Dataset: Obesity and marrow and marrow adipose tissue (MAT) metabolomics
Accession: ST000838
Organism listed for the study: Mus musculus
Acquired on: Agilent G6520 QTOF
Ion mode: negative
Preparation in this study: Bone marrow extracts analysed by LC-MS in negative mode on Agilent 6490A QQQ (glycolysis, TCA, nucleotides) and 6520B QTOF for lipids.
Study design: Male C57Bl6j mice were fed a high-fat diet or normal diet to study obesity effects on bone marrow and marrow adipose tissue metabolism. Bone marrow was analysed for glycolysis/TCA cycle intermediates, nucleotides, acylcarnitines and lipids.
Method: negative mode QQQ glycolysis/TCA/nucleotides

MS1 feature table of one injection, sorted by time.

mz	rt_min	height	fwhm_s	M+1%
361.039	21.28	1.8e3	8	-
478.889	21.28	1.7e3	9	-
446.248	21.28	9.5e2	8	-
426.905	21.28	9.0e2	7	-
259.923	21.30	1.8e3	138	-
449.294	21.31	1.4e3	133	-
445.239	21.31	1.0e3	15	-
348.873	21.33	8.9e2	8	-
250.980	21.33	8.9e2	8	-
380.912	21.33	7.8e2	9	-
177.044	21.35	9.0e2	11	-
435.290	21.35	8.0e2	23	-
460.243	21.35	7.7e2	7	-
446.242	21.36	1.0e3	8	-
194.911	21.40	1.3e3	33	-
192.070	21.40	7.7e2	19	-
525.986	21.41	1.3e3	9	-
581.985	21.41	1.2e3	8	-
390.256	21.43	1.1e3	77	-
530.000	21.43	8.4e2	8	-
607.980	21.43	7.8e2	12	-
505.994	21.45	9.9e2	9	-
505.285	21.46	1.6e3	137	-
463.981	21.46	9.4e2	10	-
697.359	21.46	9.0e2	16	-
249.977	21.48	1.3e3	53	-
435.286	21.48	7.9e2	16	-
449.297	21.50	1.2e3	19	-
294.889	21.51	9.3e2	19	-
544.309	21.51	8.2e2	13	-
579.338	21.53	9.6e2	11	-
331.924	21.53	8.4e2	34	-
290.910	21.56	1.7e3	84	-
671.338	21.56	1.2e3	147	-
253.019	21.56	1.0e3	14	-
327.020	21.58	2.1e3	28	-
446.239	21.58	1.3e3	9	-
517.281	21.58	1.3e3	10	42
316.065	21.58	1.1e3	9	-
329.096	21.58	1.0e3	5	-
275.024	21.58	9.8e2	34	-
637.345	21.59	1.3e3	49	-
260.922	21.59	1.3e3	127	-
201.805	21.59	9.3e2	9	-
248.045	21.59	8.8e2	25	-
288.069	21.59	8.4e2	21	-
268.904	21.61	1.8e3	33	16
339.035	21.61	1.7e3	9	-
502.268	21.61	1.3e3	17	-
250.982	21.61	1.1e3	19	-
380.910	21.61	8.5e2	29	-
460.234	21.61	7.8e2	25	-
470.261	21.63	1.9e3	32	-
346.880	21.63	1.8e3	27	-
329.092	21.63	1.2e3	11	-
299.822	21.63	1.2e3	17	-
388.135	21.63	1.2e3	23	-
238.983	21.63	1.0e3	40	-
119.018	21.63	8.6e2	38	-
304.066	21.63	7.8e2	30	-
490.287	21.64	1.5e3	75	-
294.893	21.64	1.2e3	18	-
317.099	21.64	8.2e2	14	-
136.892	21.64	7.7e2	30	-
274.055	21.66	1.8e3	23	-
276.052	21.66	7.9e2	24	-
309.510	21.68	1.3e3	11	-
532.321	21.68	1.1e3	36	-
472.257	21.68	1.1e3	24	-
565.273	21.68	8.0e2	16	-
348.880	21.69	1.1e3	13	-
326.025	21.69	1.0e3	23	-
579.332	21.69	1.0e3	10	-
403.000	21.71	1.3e3	27	-
233.063	21.71	1.1e3	23	-
699.360	21.71	9.1e2	29	-
313.910	21.73	1.7e3	98	-
352.861	21.73	1.1e3	107	-
474.258	21.73	9.3e2	25	-
445.241	21.73	8.7e2	16	-
372.139	21.73	7.7e2	20	-
418.235	21.74	1.3e3	10	-
464.273	21.74	1.2e3	60	-
697.354	21.74	9.6e2	31	-
316.065	21.74	8.2e2	12	-
447.272	21.76	1.1e3	65	-
209.066	21.78	9.7e2	67	-
331.107	21.78	8.7e2	8	-
329.096	21.78	7.7e2	34	-
134.895	21.79	1.7e3	23	-
546.317	21.79	9.1e2	54	-
212.932	21.81	1.3e3	54	-
424.564	21.81	1.2e3	11	-
504.299	21.83	2.0e3	58	-
366.986	21.84	8.9e2	7	-
233.062	21.84	8.9e2	9	-
367.889	21.84	8.3e2	18	-
119.015	21.86	9.7e2	16	-
284.269	21.86	9.5e2	135	-
531.312	21.86	8.5e2	12	-
